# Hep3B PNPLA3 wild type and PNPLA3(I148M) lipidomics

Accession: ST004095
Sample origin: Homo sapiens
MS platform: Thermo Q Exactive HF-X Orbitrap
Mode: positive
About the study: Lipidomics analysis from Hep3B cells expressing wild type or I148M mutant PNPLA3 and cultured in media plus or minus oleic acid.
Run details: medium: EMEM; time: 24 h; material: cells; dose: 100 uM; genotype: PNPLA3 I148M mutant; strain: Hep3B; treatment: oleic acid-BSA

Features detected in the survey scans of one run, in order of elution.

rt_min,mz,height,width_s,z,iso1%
18.53,747.6635,8.3e5,120,-,-
18.53,946.7568,7.6e5,5,-,-
18.55,845.6611,2.5e6,8,1,41
18.55,1428.9901,2.3e6,9,1,82
18.55,830.6972,1.9e6,27,-,-
18.55,383.3304,1.8e6,5,-,-
18.55,367.3357,1.2e6,5,1,27
18.55,785.6060,1.2e6,14,-,-
18.55,521.4563,8.0e5,10,1,39
18.55,1351.3728,7.6e5,4,1,130
18.55,820.7020,7.3e5,9,1,49
18.55,1010.8244,6.3e5,7,1,58
18.55,519.4405,6.0e5,13,-,-
18.56,522.5608,7.5e5,4,-,-
18.58,892.7937,8.5e6,11,1,59
18.58,918.8110,8.1e6,6,1,78
18.58,897.7503,4.0e6,6,1,45
18.58,923.7660,3.7e6,7,1,68
18.58,945.8218,2.1e6,9,1,64
18.58,603.5342,1.9e6,17,1,38
18.58,883.7756,1.8e6,4,1,67
18.58,601.5185,1.4e6,7,1,50
18.58,939.7392,8.3e5,5,-,-
18.58,913.7237,8.2e5,6,1,62
18.59,636.6649,8.1e6,5,1,46
18.59,831.7014,1.1e6,28,-,-
18.59,857.7595,1.1e6,6,1,65
18.59,658.6467,8.7e5,4,-,-
18.59,680.7025,6.7e5,4,-,-
18.61,836.7327,2.5e6,4,1,69
18.61,862.7486,2.4e6,5,1,74
18.61,1364.9584,6.6e5,14,1,85
18.62,795.6466,4.3e6,14,1,51
18.62,872.7127,2.7e6,20,-,-
18.64,1390.9747,4.8e6,12,1,89
18.64,811.6213,1.1e6,15,1,74
18.64,802.6943,9.5e5,17,1,53
18.64,1373.9472,7.7e5,12,1,101
18.65,921.6941,1.8e6,5,1,58
18.65,937.6685,7.8e5,5,1,57
